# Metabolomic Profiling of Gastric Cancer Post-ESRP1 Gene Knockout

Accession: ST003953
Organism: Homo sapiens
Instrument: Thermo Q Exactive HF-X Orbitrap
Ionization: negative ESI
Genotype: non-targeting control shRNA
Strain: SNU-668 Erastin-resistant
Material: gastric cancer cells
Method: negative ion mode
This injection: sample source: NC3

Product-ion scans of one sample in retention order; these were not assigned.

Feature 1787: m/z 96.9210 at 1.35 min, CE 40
[78.9579, 999]

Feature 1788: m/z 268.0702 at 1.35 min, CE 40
[135.0303, 999]; [136.0332, 944]; [137.0348, 53]; [92.0243, 45]; [108.0188, 37]

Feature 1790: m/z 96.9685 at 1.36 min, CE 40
[78.9579, 999]; [96.9690, 159]

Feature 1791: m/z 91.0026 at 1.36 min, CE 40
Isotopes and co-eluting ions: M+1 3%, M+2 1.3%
[91.0281, 999]

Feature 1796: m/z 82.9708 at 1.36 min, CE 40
[54.0199, 999]; [69.9586, 939]; [62.0311, 936]; [68.0283, 920]

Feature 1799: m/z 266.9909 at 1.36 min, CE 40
[135.0303, 999]; [136.0333, 55]; [92.0244, 34]; [108.0193, 27]

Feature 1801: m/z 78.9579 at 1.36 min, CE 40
[78.9580, 999]; [78.9801, 8]; [78.9178, 6]

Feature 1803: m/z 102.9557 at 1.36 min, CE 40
[74.0238, 999]; [72.0076, 705]; [57.0336, 444]; [58.4865, 366]; [65.3419, 323]; [56.7033, 306]

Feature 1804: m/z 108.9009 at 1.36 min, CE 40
[108.9006, 999]; [78.9579, 748]; [80.1610, 516]; [66.1982, 510]; [80.0860, 478]; [59.2903, 472]; [57.8006, 471]; [75.3586, 415]

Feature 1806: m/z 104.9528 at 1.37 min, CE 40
[61.3610, 999]; [64.0234, 984]

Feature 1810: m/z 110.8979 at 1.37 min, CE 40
[110.8972, 999]; [78.9574, 683]; [68.9943, 635]

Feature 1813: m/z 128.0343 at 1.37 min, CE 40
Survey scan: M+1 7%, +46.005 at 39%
[128.0343, 999]; [88.0391, 250]; [56.3780, 110]

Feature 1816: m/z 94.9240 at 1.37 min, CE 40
[78.9579, 999]; [94.9240, 42]

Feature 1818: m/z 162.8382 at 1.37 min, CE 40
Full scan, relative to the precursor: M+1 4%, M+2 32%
[162.8384, 999]; [96.9691, 109]; [147.0453, 59]; [78.9580, 49]; [89.0231, 44]; [104.0333, 13]; [72.0079, 11]; [127.8691, 10]; [94.9242, 10]

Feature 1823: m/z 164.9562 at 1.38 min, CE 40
[96.9690, 999]; [78.9579, 448]; [136.9314, 133]; [147.0446, 41]; [89.0233, 39]; [120.9522, 38]; [121.0652, 35]; [92.9268, 35]; [112.1473, 32]

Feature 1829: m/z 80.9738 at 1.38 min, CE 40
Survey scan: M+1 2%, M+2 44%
[80.9724, 999]; [68.4735, 733]; [61.4330, 701]; [65.1470, 692]

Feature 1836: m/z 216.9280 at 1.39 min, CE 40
[96.9693, 999]; [78.9580, 666]; [198.9177, 233]; [168.0415, 141]; [127.8693, 141]; [148.9480, 50]; [92.9266, 46]; [129.8671, 39]; [96.9210, 30]

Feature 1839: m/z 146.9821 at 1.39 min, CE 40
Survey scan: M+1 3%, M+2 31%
[89.0232, 999]; [120.9533, 309]; [55.7814, 79]; [73.6345, 73]

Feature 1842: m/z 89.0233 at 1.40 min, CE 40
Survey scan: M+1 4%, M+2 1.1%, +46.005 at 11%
[89.0233, 999]; [71.0126, 25]; [87.0078, 22]

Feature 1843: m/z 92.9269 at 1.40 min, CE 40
[92.9270, 999]

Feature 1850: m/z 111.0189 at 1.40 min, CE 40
[111.0187, 999]; [65.2557, 90]; [63.1235, 90]; [89.7119, 89]

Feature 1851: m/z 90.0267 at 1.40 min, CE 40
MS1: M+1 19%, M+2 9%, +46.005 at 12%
[90.0267, 999]; [66.9813, 105]; [50.1130, 103]; [61.4704, 92]

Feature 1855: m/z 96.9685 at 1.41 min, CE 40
[78.9580, 999]; [96.9691, 155]

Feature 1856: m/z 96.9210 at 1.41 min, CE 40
[78.9580, 999]

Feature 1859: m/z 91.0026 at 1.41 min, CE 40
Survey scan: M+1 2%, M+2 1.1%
[80.0810, 999]

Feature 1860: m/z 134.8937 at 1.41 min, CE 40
[134.8936, 999]; [92.0243, 687]; [78.9578, 94]; [108.0187, 51]; [99.9244, 40]; [133.0141, 33]; [96.9690, 32]

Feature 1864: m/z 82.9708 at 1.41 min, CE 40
[73.7816, 999]; [65.5502, 871]

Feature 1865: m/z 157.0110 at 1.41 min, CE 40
[96.9689, 999]; [89.0234, 564]; [78.9580, 559]; [138.9139, 202]; [125.8724, 159]; [130.9826, 157]; [128.9001, 95]; [129.0032, 47]; [102.9883, 40]; [98.9726, 39]; [122.8937, 34]

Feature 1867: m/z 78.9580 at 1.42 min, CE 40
[78.9580, 999]; [62.9632, 5]

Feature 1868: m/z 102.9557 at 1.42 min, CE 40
[74.0234, 999]; [72.0078, 760]; [57.0337, 322]; [81.1023, 312]

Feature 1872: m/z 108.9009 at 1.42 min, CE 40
[108.9006, 999]; [78.9577, 299]; [55.9643, 291]; [77.9022, 271]

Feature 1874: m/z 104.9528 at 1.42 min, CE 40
[80.0783, 999]; [84.4163, 821]; [100.2040, 707]

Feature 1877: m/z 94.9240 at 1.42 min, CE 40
[78.9580, 999]; [94.9241, 51]

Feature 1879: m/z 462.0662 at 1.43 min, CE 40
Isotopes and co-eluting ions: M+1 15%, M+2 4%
[78.9580, 999]; [96.9686, 869]; [462.0679, 708]; [134.0460, 550]; [346.0552, 106]; [364.0890, 101]; [211.0022, 61]; [71.0125, 57]; [92.9258, 55]; [266.0923, 48]

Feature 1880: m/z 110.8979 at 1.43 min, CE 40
[110.8979, 999]; [78.9587, 467]

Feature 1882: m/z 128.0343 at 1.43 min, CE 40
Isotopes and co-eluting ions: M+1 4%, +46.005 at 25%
[128.0342, 999]; [91.4847, 120]; [88.0388, 119]

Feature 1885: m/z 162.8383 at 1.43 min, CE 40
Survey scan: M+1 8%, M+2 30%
[162.8384, 999]; [96.9688, 186]; [147.0444, 87]; [89.0228, 78]; [78.9576, 67]; [104.0340, 26]; [72.0079, 24]; [136.9308, 19]; [127.8696, 18]; [94.9232, 15]

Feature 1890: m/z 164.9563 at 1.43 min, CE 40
[96.9690, 999]; [78.9579, 382]; [136.9322, 126]; [89.0235, 97]; [92.9272, 67]

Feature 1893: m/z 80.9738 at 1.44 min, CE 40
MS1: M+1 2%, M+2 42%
[80.9622, 999]; [80.9155, 699]; [80.0844, 226]

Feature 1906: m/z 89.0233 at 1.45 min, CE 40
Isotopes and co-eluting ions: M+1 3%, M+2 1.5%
[89.0233, 999]; [87.0078, 21]; [71.0130, 20]
